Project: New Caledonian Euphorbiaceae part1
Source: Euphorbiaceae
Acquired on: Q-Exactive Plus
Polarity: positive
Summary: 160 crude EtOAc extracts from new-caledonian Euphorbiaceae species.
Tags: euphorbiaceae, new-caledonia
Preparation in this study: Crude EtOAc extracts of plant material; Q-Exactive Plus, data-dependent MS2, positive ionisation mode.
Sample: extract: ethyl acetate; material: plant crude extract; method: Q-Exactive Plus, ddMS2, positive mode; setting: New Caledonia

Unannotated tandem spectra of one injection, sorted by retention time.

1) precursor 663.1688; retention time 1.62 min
peak 50.965 / 78
peak 63.992 / 90
peak 87.067 / 85
peak 165.935 / 86
peak 206.118 / 83
peak 343.079 / 1000
peak 522.947 / 94

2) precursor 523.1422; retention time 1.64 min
peak 61.946 / 31
peak 87.068 / 32
peak 106.109 / 31
peak 117.972 / 35
peak 215.031 / 962
peak 279.798 / 39
peak 331.100 / 666
peak 377.083 / 161
peak 377.259 / 36
peak 422.892 / 38
peak 431.061 / 34
peak 523.142 / 1000

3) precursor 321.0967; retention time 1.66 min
peak 64.022 / 69
peak 133.028 / 42
peak 135.044 / 86
peak 139.039 / 503
peak 153.055 / 1000
peak 154.058 / 41
peak 163.039 / 142
peak 177.055 / 25
peak 183.065 / 40
peak 195.065 / 26
peak 209.081 / 99

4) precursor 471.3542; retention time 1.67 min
peak 69.070 / 39
peak 96.081 / 236
peak 113.107 / 59
peak 114.091 / 1000
peak 115.075 / 31
peak 115.095 / 34
peak 132.102 / 118
peak 153.055 / 49
peak 209.165 / 431
peak 210.148 / 35
peak 210.168 / 39
peak 226.191 / 97
peak 227.175 / 581
peak 228.159 / 834
peak 229.050 / 25
peak 229.163 / 74
peak 245.186 / 542
peak 246.190 / 31
peak 322.249 / 301
peak 340.259 / 303
peak 341.242 / 448
peak 342.245 / 45
peak 358.270 / 662
peak 359.274 / 71
peak 435.333 / 52
peak 453.344 / 390
peak 454.330 / 157
peak 471.354 / 562

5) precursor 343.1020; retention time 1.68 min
peak 55.018 / 44
peak 69.034 / 44
peak 85.029 / 92
peak 103.039 / 72
peak 109.029 / 40
peak 123.044 / 52
peak 135.044 / 186
peak 139.039 / 136
peak 149.060 / 94
peak 151.039 / 745
peak 159.044 / 42
peak 163.039 / 438
peak 173.060 / 42
peak 175.039 / 46
peak 177.054 / 501
peak 179.034 / 106
peak 181.049 / 1000
peak 182.053 / 31
peak 187.039 / 88
peak 191.070 / 177
peak 193.049 / 74
peak 201.054 / 290
peak 203.033 / 48
peak 205.049 / 593
peak 219.065 / 90
peak 229.049 / 191
peak 247.060 / 558
peak 265.071 / 33

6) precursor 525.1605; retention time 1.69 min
peak 69.034 / 57
peak 81.034 / 57
peak 85.029 / 80
peak 97.029 / 39
peak 103.039 / 42
peak 109.029 / 71
peak 127.039 / 55
peak 135.044 / 48
peak 139.039 / 130
peak 151.039 / 93
peak 153.054 / 1000
peak 154.058 / 44
peak 163.039 / 248
peak 177.055 / 97
peak 179.034 / 33
peak 181.049 / 139
peak 187.039 / 25
peak 187.060 / 25
peak 191.070 / 22
peak 193.050 / 36
peak 195.065 / 68
peak 201.054 / 42
peak 205.049 / 275
peak 206.053 / 23
peak 219.065 / 32
peak 229.049 / 98
peak 231.065 / 29
peak 247.060 / 249

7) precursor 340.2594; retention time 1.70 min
peak 69.070 / 124
peak 79.054 / 26
peak 96.081 / 723
peak 97.065 / 33
peak 113.108 / 305
peak 114.092 / 786
peak 115.075 / 33
peak 139.039 / 67
peak 209.165 / 1000
peak 210.168 / 77
peak 226.192 / 121
peak 226.894 / 26
peak 227.175 / 462
peak 228.159 / 87
peak 322.248 / 266
peak 340.259 / 619

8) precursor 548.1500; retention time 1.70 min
peak 153.055 / 106
peak 155.032 / 64
peak 163.039 / 51
peak 167.071 / 30
peak 185.042 / 176
peak 203.031 / 187
peak 233.042 / 555
peak 234.045 / 89
peak 245.063 / 28
peak 269.042 / 60
peak 329.064 / 138
peak 330.067 / 49
peak 347.074 / 317
peak 348.077 / 104
peak 365.084 / 1000
peak 366.088 / 287
peak 367.091 / 21
peak 385.090 / 123
peak 386.092 / 26
peak 415.101 / 203
peak 416.103 / 88
peak 548.145 / 150

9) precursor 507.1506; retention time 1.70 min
peak 64.072 / 159
peak 64.076 / 81
peak 85.029 / 25
peak 103.039 / 26
peak 135.044 / 28
peak 139.039 / 32
peak 151.039 / 82
peak 153.054 / 1000
peak 154.058 / 42
peak 163.039 / 137
peak 177.054 / 95
peak 179.034 / 36
peak 193.050 / 38
peak 195.065 / 64
peak 201.054 / 35
peak 202.072 / 28
peak 205.049 / 251
peak 206.054 / 21
peak 219.066 / 30
peak 229.049 / 118
peak 231.065 / 23
peak 247.060 / 232
peak 277.144 / 20
peak 315.088 / 24
peak 411.108 / 20

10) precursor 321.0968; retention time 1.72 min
peak 133.029 / 38
peak 135.044 / 73
peak 139.039 / 488
peak 140.043 / 20
peak 153.054 / 1000
peak 154.058 / 44
peak 163.039 / 133
peak 177.055 / 24
peak 183.065 / 46
peak 195.065 / 23
peak 209.080 / 83

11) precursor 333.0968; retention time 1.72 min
peak 55.018 / 23
peak 123.044 / 46
peak 133.028 / 68
peak 135.044 / 121
peak 139.039 / 51
peak 151.039 / 1000
peak 152.042 / 36
peak 153.054 / 559
peak 163.039 / 172
peak 165.055 / 42
peak 167.070 / 23
peak 175.039 / 46
peak 177.055 / 45
peak 179.034 / 31
peak 183.065 / 58
peak 185.059 / 30
peak 193.049 / 60
peak 195.065 / 65
peak 203.070 / 78
peak 209.080 / 42
peak 213.054 / 20
peak 219.065 / 25
peak 245.081 / 28
peak 247.096 / 22
peak 255.064 / 26
peak 273.076 / 32
peak 315.087 / 33

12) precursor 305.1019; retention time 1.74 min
peak 95.049 / 23
peak 119.049 / 87
peak 137.060 / 650
peak 138.063 / 25
peak 139.039 / 1000
peak 140.042 / 43
peak 147.044 / 181
peak 153.055 / 75
peak 154.057 / 49
peak 161.060 / 31
peak 175.075 / 55
peak 179.070 / 73
peak 181.049 / 30
peak 193.085 / 69
peak 221.080 / 97

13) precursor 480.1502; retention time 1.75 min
peak 87.115 / 23
peak 97.029 / 49
peak 105.034 / 1000
peak 109.029 / 30
peak 127.039 / 32
peak 139.039 / 31
peak 148.076 / 39
peak 149.060 / 407
peak 151.039 / 33
peak 153.018 / 585
peak 153.054 / 262
peak 161.060 / 25
peak 166.086 / 770
peak 167.088 / 29
peak 171.028 / 38
peak 181.049 / 31
peak 201.055 / 30
peak 351.311 / 28

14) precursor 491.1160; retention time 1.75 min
peak 106.924 / 50
peak 136.096 / 64
peak 141.054 / 62
peak 151.039 / 96
peak 153.054 / 534
peak 154.057 / 145
peak 161.864 / 56
peak 186.078 / 64
peak 205.047 / 1000
peak 243.065 / 114
peak 244.069 / 279
peak 266.076 / 102

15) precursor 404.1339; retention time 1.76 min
peak 64.077 / 34
peak 153.054 / 425
peak 154.058 / 25
peak 163.039 / 33
peak 177.054 / 616
peak 178.058 / 33
peak 193.050 / 49
peak 201.054 / 33
peak 205.049 / 1000
peak 206.053 / 48
peak 219.064 / 22
peak 222.076 / 129
peak 229.050 / 25
peak 327.086 / 24
peak 341.101 / 172

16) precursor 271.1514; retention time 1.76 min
peak 63.883 / 28
peak 84.875 / 27
peak 97.933 / 28
peak 139.039 / 35
peak 149.023 / 117
peak 151.039 / 70
peak 165.069 / 48
peak 183.080 / 32
peak 211.076 / 28
peak 215.070 / 167
peak 243.065 / 59
peak 271.151 / 1000

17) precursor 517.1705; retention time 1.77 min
peak 116.995 / 30
peak 119.049 / 64
peak 135.044 / 56
peak 137.060 / 750
peak 139.040 / 39
peak 147.044 / 254
peak 149.060 / 28
peak 151.038 / 191
peak 153.055 / 995
peak 161.059 / 33
peak 163.039 / 1000
peak 164.042 / 42
peak 179.071 / 187
peak 181.049 / 100
peak 193.049 / 396
peak 195.065 / 44
peak 203.070 / 60
peak 209.081 / 42
peak 220.216 / 25
peak 229.087 / 37
peak 230.805 / 30
peak 239.070 / 55
peak 257.081 / 41
peak 267.065 / 57
peak 281.218 / 27
peak 287.090 / 53
peak 299.091 / 209
peak 386.651 / 28

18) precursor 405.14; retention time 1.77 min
peak 153.054 / 449
peak 154.058 / 72
peak 163.039 / 41
peak 177.054 / 688
peak 178.058 / 134
peak 193.049 / 52
peak 201.055 / 31
peak 205.049 / 1000
peak 206.053 / 242
peak 219.065 / 21
peak 222.076 / 108
peak 223.079 / 30
peak 229.050 / 22
peak 327.086 / 21
peak 341.102 / 139
peak 342.104 / 78

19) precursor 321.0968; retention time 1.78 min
peak 133.028 / 43
peak 135.044 / 84
peak 139.039 / 497
peak 153.054 / 1000
peak 154.058 / 40
peak 163.039 / 139
peak 183.065 / 43
peak 195.066 / 29
peak 209.081 / 87
peak 243.091 / 23

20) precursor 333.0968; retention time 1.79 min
peak 123.044 / 60
peak 133.028 / 68
peak 135.044 / 122
peak 139.039 / 63
peak 151.039 / 1000
peak 152.042 / 44
peak 153.054 / 524
peak 163.039 / 158
peak 165.054 / 42
peak 175.039 / 43
peak 177.055 / 27
peak 183.065 / 61
peak 185.060 / 48
peak 193.049 / 65
peak 195.066 / 60
peak 203.070 / 66
peak 209.081 / 25
peak 213.054 / 24
peak 215.127 / 152
peak 245.081 / 22
peak 273.075 / 22

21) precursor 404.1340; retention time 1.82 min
peak 153.054 / 345
peak 163.039 / 31
peak 177.054 / 612
peak 178.058 / 28
peak 193.050 / 53
peak 201.054 / 32
peak 205.049 / 1000
peak 206.053 / 56
peak 219.065 / 20
peak 222.076 / 123
peak 229.049 / 23
peak 341.102 / 166

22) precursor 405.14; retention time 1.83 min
peak 64.075 / 77
peak 153.054 / 472
peak 154.058 / 70
peak 163.039 / 43
peak 177.054 / 753
peak 178.058 / 164
peak 193.050 / 69
peak 201.055 / 35
peak 205.049 / 1000
peak 206.053 / 261
peak 222.076 / 127
peak 223.080 / 28
peak 341.102 / 154
peak 342.105 / 70

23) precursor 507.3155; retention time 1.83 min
peak 139.039 / 5
peak 151.039 / 7
peak 153.055 / 51
peak 177.055 / 8
peak 193.050 / 6
peak 205.048 / 9
peak 229.050 / 11
peak 235.060 / 7
peak 266.185 / 8
peak 293.100 / 5
peak 345.096 / 148
peak 346.100 / 10
peak 377.204 / 20
peak 379.268 / 224
peak 380.270 / 24
peak 487.755 / 6
peak 489.309 / 5
peak 507.315 / 1000

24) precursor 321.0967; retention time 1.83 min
peak 133.028 / 37
peak 135.044 / 94
peak 139.039 / 497
peak 140.042 / 23
peak 153.054 / 1000
peak 154.057 / 43
peak 163.039 / 130
peak 177.054 / 22
peak 183.065 / 52
peak 195.065 / 30
peak 209.080 / 95

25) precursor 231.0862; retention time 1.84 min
peak 55.018 / 56
peak 55.055 / 140
peak 57.034 / 103
peak 69.034 / 1000
peak 69.070 / 122
peak 83.086 / 871
peak 84.089 / 24
peak 87.044 / 373
peak 87.081 / 21
peak 93.070 / 26
peak 95.086 / 48
peak 105.034 / 25
peak 111.080 / 376
peak 121.065 / 50
peak 129.055 / 387
peak 129.091 / 27
peak 139.075 / 56
peak 145.064 / 53
peak 153.018 / 117
peak 157.086 / 120
peak 175.097 / 123
peak 208.944 / 21

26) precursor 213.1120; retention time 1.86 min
peak 55.055 / 54
peak 55.935 / 24
peak 69.070 / 57
peak 79.055 / 66
peak 83.086 / 339
peak 88.076 / 214
peak 93.070 / 57
peak 94.066 / 66
peak 95.086 / 54
peak 103.054 / 59
peak 105.070 / 27
peak 107.049 / 505
peak 111.081 / 184
peak 119.061 / 49
peak 121.065 / 59
peak 135.080 / 153
peak 139.075 / 26
peak 151.039 / 60
peak 154.062 / 62
peak 157.086 / 110
peak 163.075 / 272
peak 167.070 / 1000
peak 168.074 / 69
peak 175.097 / 105
peak 180.078 / 61
peak 195.103 / 115
peak 213.111 / 233

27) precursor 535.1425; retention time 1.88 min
peak 176.044 / 22
peak 177.015 / 89
peak 192.039 / 1000
peak 193.046 / 131
peak 220.034 / 75
peak 221.041 / 20
peak 365.084 / 63
peak 504.122 / 53
peak 535.143 / 129

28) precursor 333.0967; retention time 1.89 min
peak 55.018 / 22
peak 123.044 / 47
peak 133.029 / 45
peak 135.044 / 147
peak 139.039 / 53
peak 151.039 / 1000
peak 152.042 / 38
peak 153.054 / 527
peak 154.058 / 24
peak 163.039 / 158
peak 165.055 / 40
peak 175.039 / 42
peak 177.055 / 38
peak 179.034 / 30
peak 183.065 / 56
peak 185.059 / 44
peak 193.050 / 65
peak 195.065 / 61
peak 203.070 / 66
peak 205.086 / 20
peak 209.080 / 34
peak 213.054 / 23
peak 273.075 / 34
peak 300.063 / 22
peak 315.087 / 33

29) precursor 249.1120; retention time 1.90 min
peak 128.062 / 55
peak 129.070 / 220
peak 131.085 / 367
peak 133.065 / 49
peak 141.070 / 53
peak 143.086 / 96
peak 144.057 / 60
peak 145.065 / 89
peak 157.065 / 183
peak 159.080 / 753
peak 160.084 / 47
peak 161.096 / 222
peak 169.076 / 59
peak 170.072 / 53
peak 171.080 / 151
peak 173.060 / 78
peak 175.076 / 56
peak 187.075 / 535
peak 189.091 / 281
peak 198.067 / 58
peak 199.075 / 106
peak 203.071 / 67
peak 204.078 / 333
peak 205.085 / 77
peak 216.078 / 115
peak 221.116 / 74
peak 231.101 / 226
peak 249.112 / 1000

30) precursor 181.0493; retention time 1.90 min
peak 61.011 / 13
peak 65.039 / 115
peak 67.055 / 58
peak 69.034 / 21
peak 79.055 / 15
peak 82.042 / 37
peak 84.960 / 29
peak 85.029 / 91
peak 93.034 / 45
peak 93.070 / 10
peak 95.049 / 38
peak 97.065 / 58
peak 108.021 / 19
peak 110.036 / 59
peak 111.044 / 33
peak 121.065 / 15
peak 125.060 / 58
peak 138.031 / 47
peak 139.039 / 15
peak 142.026 / 40
peak 152.951 / 15
peak 153.055 / 127
peak 157.011 / 21
peak 167.034 / 13
peak 171.065 / 208
peak 172.068 / 11
peak 174.985 / 14
peak 181.049 / 1000

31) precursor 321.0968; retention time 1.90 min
peak 133.028 / 38
peak 135.044 / 77
peak 139.039 / 480
peak 153.054 / 1000
peak 154.058 / 44
peak 163.039 / 127
peak 177.054 / 23
peak 183.065 / 38
peak 195.065 / 27
peak 209.080 / 85
peak 237.076 / 22

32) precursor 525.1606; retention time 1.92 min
peak 85.029 / 70
peak 97.029 / 29
peak 103.039 / 89
peak 105.034 / 44
peak 109.028 / 22
peak 127.039 / 24
peak 135.044 / 60
peak 139.039 / 42
peak 151.039 / 91
peak 153.054 / 1000
peak 154.058 / 44
peak 163.039 / 362
peak 175.039 / 26
peak 177.055 / 74
peak 179.034 / 44
peak 181.049 / 146
peak 183.065 / 25
peak 191.070 / 23
peak 193.050 / 56
peak 195.065 / 102
peak 201.055 / 39
peak 205.049 / 241
peak 209.080 / 22
peak 219.066 / 29
peak 229.050 / 116
peak 231.064 / 32
peak 247.060 / 254
peak 265.071 / 24

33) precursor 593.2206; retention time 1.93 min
peak 64.033 / 65
peak 83.011 / 33
peak 95.011 / 52
peak 96.019 / 28
peak 112.014 / 34
peak 113.021 / 110
peak 126.029 / 25
peak 157.047 / 34
peak 185.042 / 180
peak 189.052 / 27
peak 193.086 / 47
peak 201.037 / 126
peak 202.060 / 39
peak 203.052 / 681
peak 204.056 / 22
peak 211.096 / 77
peak 219.062 / 70
peak 234.086 / 1000
peak 235.093 / 205
peak 374.979 / 100
peak 381.115 / 44
peak 383.146 / 185
peak 399.143 / 28
peak 413.157 / 45
peak 431.165 / 28
peak 593.220 / 288

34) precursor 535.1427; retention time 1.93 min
peak 153.054 / 34
peak 177.015 / 42
peak 180.158 / 21
peak 181.048 / 25
peak 191.033 / 25
peak 192.039 / 1000
peak 193.046 / 141
peak 205.047 / 49
peak 220.034 / 98
peak 221.043 / 23
peak 535.139 / 133

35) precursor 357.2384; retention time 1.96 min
peak 69.070 / 32
peak 85.065 / 240
peak 96.081 / 105
peak 113.060 / 169
peak 113.108 / 28
peak 114.091 / 1000
peak 115.076 / 21
peak 115.095 / 32
peak 132.102 / 106
peak 153.018 / 26
peak 166.123 / 28
peak 190.123 / 71
peak 207.149 / 34
peak 208.133 / 219
peak 227.175 / 69
peak 228.159 / 244
peak 245.186 / 72

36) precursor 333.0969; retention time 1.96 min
peak 123.044 / 41
peak 133.028 / 67
peak 135.044 / 128
peak 139.039 / 55
peak 151.039 / 1000
peak 152.042 / 41
peak 153.054 / 552
peak 154.058 / 24
peak 163.039 / 166
peak 165.055 / 46
peak 167.070 / 33
peak 175.039 / 33
peak 177.054 / 29
peak 183.065 / 71
peak 185.060 / 25
peak 193.050 / 54
peak 195.065 / 67
peak 203.070 / 59
peak 209.080 / 45
peak 213.055 / 29
peak 219.065 / 28
peak 245.081 / 39
peak 273.075 / 35
peak 315.086 / 31

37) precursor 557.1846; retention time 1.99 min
peak 136.865 / 28
peak 153.054 / 37
peak 181.050 / 144
peak 185.041 / 31
peak 191.032 / 37
peak 206.055 / 107
peak 211.058 / 51
peak 271.079 / 25
peak 275.094 / 26
peak 285.096 / 28
peak 304.089 / 28
peak 315.828 / 28
peak 357.116 / 54
peak 369.116 / 111
peak 373.111 / 249
peak 472.699 / 28
peak 497.164 / 111
peak 527.140 / 103
peak 557.184 / 1000

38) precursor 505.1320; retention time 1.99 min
peak 147.005 / 111
peak 153.055 / 114
peak 154.013 / 28
peak 162.029 / 762
peak 176.044 / 54
peak 192.039 / 102
peak 193.050 / 48
peak 205.047 / 429
peak 220.033 / 183
peak 221.042 / 62
peak 244.919 / 33
peak 293.099 / 32
peak 307.115 / 29
peak 365.085 / 101
peak 505.132 / 1000

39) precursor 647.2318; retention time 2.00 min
peak 151.039 / 47
peak 167.070 / 57
peak 181.048 / 35
peak 257.078 / 108
peak 393.131 / 53
peak 409.124 / 26
peak 411.143 / 21
peak 425.155 / 86
peak 469.146 / 162
peak 470.151 / 64
peak 484.170 / 80
peak 485.178 / 1000
peak 486.180 / 102
peak 587.210 / 20
peak 647.231 / 438

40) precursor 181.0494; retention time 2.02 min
peak 53.039 / 5
peak 55.018 / 7
peak 65.039 / 129
peak 67.055 / 51
peak 69.034 / 19
peak 79.055 / 16
peak 82.042 / 32
peak 84.960 / 12
peak 85.029 / 89
peak 93.034 / 55
peak 95.050 / 25
peak 97.065 / 54
peak 108.021 / 22
peak 110.036 / 64
peak 111.044 / 36
peak 121.040 / 6
peak 125.060 / 56
peak 138.031 / 39
peak 142.026 / 32
peak 148.052 / 20
peak 153.055 / 203
peak 154.059 / 6
peak 166.026 / 6
peak 171.065 / 146
peak 174.985 / 6
peak 181.049 / 1000

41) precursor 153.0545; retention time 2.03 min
peak 65.039 / 10
peak 67.055 / 13
peak 70.942 / 21
peak 71.930 / 15
peak 72.938 / 11
peak 79.018 / 13
peak 79.055 / 20
peak 93.034 / 13
peak 95.013 / 13
peak 95.049 / 16
peak 97.065 / 12
peak 107.013 / 10
peak 107.049 / 14
peak 107.086 / 13
peak 110.036 / 179
peak 111.045 / 22
peak 111.969 / 33
peak 123.044 / 14
peak 125.060 / 367
peak 126.063 / 16
peak 130.966 / 22
peak 138.031 / 189
peak 139.039 / 69
peak 143.034 / 19
peak 148.977 / 19
peak 153.055 / 1000

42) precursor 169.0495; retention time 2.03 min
peak 65.039 / 139
peak 68.998 / 23
peak 81.034 / 69
peak 93.034 / 339
peak 109.029 / 299
peak 109.065 / 30
peak 110.037 / 62
peak 111.044 / 512
peak 125.060 / 256
peak 126.031 / 176
peak 127.039 / 46
peak 128.951 / 20
peak 134.920 / 42
peak 141.055 / 1000
peak 142.058 / 37
peak 151.039 / 143
peak 155.034 / 249
peak 169.049 / 490

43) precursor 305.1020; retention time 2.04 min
peak 119.049 / 86
peak 137.060 / 654
peak 138.063 / 29
peak 139.039 / 1000
peak 140.042 / 36
peak 147.044 / 156
peak 149.023 / 20
peak 153.018 / 20
peak 153.054 / 32
peak 161.060 / 26
peak 175.075 / 41
peak 179.070 / 90
peak 193.086 / 67
peak 221.081 / 86
peak 231.065 / 23

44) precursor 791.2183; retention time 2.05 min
peak 153.054 / 445
peak 229.049 / 51
peak 257.045 / 51
peak 258.052 / 20
peak 259.060 / 74
peak 271.060 / 53
peak 289.071 / 37
peak 299.054 / 22
peak 307.060 / 22
peak 311.054 / 26
peak 321.039 / 20
peak 325.070 / 48
peak 335.055 / 102
peak 353.065 / 74
peak 363.048 / 55
peak 377.066 / 31
peak 395.076 / 1000
peak 396.080 / 107
peak 559.123 / 42

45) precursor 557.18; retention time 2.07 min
peak 139.038 / 49
peak 153.055 / 38
peak 169.047 / 37
peak 181.050 / 153
peak 182.052 / 48
peak 189.151 / 37
peak 202.071 / 38
peak 342.798 / 32
peak 357.119 / 56
peak 373.111 / 234
peak 397.110 / 136
peak 497.155 / 36
peak 527.139 / 38
peak 557.184 / 1000

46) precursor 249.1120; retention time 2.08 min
peak 129.070 / 236
peak 131.085 / 376
peak 141.070 / 58
peak 143.085 / 93
peak 144.057 / 68
peak 145.065 / 79
peak 157.065 / 170
peak 159.080 / 764
peak 161.096 / 235
peak 169.076 / 62
peak 170.072 / 87
peak 171.080 / 194
peak 173.059 / 74
peak 187.075 / 544
peak 188.081 / 54
peak 189.091 / 296
peak 198.067 / 52
peak 199.075 / 98
peak 203.070 / 53
peak 204.078 / 360
peak 205.085 / 52
peak 206.094 / 54
peak 216.078 / 122
peak 218.094 / 56
peak 219.101 / 53
peak 221.116 / 77
peak 231.101 / 230
peak 249.112 / 1000

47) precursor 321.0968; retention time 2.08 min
peak 133.028 / 26
peak 135.044 / 82
peak 139.039 / 517
peak 140.042 / 22
peak 153.054 / 1000
peak 154.058 / 30
peak 163.038 / 117
peak 177.054 / 21
peak 183.065 / 53
peak 209.081 / 88

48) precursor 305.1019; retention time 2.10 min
peak 95.049 / 34
peak 119.049 / 75
peak 137.060 / 675
peak 139.039 / 1000
peak 140.042 / 45
peak 143.049 / 29
peak 147.044 / 151
peak 153.054 / 46
peak 161.060 / 26
peak 175.075 / 34
peak 179.070 / 83
peak 193.085 / 52
peak 221.081 / 97

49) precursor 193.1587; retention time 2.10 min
peak 55.055 / 91
peak 69.070 / 134
peak 81.070 / 242
peak 83.050 / 126
peak 93.070 / 134
peak 95.086 / 296
peak 105.070 / 260
peak 107.086 / 209
peak 109.065 / 187
peak 109.101 / 312
peak 119.085 / 294
peak 121.101 / 82
peak 123.080 / 176
peak 123.117 / 139
peak 133.028 / 135
peak 133.065 / 193
peak 133.101 / 298
peak 135.117 / 388
peak 137.096 / 179
peak 147.117 / 111
peak 149.133 / 176
peak 151.039 / 91
peak 151.112 / 120
peak 161.060 / 132
peak 165.055 / 86
peak 175.148 / 456
peak 178.026 / 112
peak 193.159 / 1000

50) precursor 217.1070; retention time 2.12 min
peak 55.055 / 105
peak 67.055 / 22
peak 83.050 / 196
peak 83.086 / 32
peak 85.065 / 46
peak 87.044 / 51
peak 89.024 / 51
peak 89.060 / 73
peak 101.060 / 135
peak 111.044 / 659
peak 112.047 / 25
peak 113.060 / 26
peak 127.075 / 82
peak 129.055 / 74
peak 155.070 / 1000
peak 156.073 / 60
peak 157.011 / 38
peak 173.081 / 416
peak 174.084 / 23
peak 199.096 / 28
peak 217.107 / 228

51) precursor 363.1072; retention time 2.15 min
peak 107.049 / 89
peak 114.091 / 80
peak 123.044 / 60
peak 135.044 / 39
peak 137.059 / 43
peak 153.054 / 110
peak 163.039 / 259
peak 167.034 / 210
peak 167.070 / 1000
peak 168.074 / 44
peak 181.050 / 33
peak 191.034 / 94
peak 195.065 / 80
peak 223.060 / 26
peak 257.080 / 20
peak 285.075 / 59
peak 286.082 / 26
peak 289.107 / 220
peak 302.076 / 26
peak 316.094 / 24
peak 317.101 / 55
peak 330.073 / 26
peak 346.063 / 24
peak 347.070 / 37
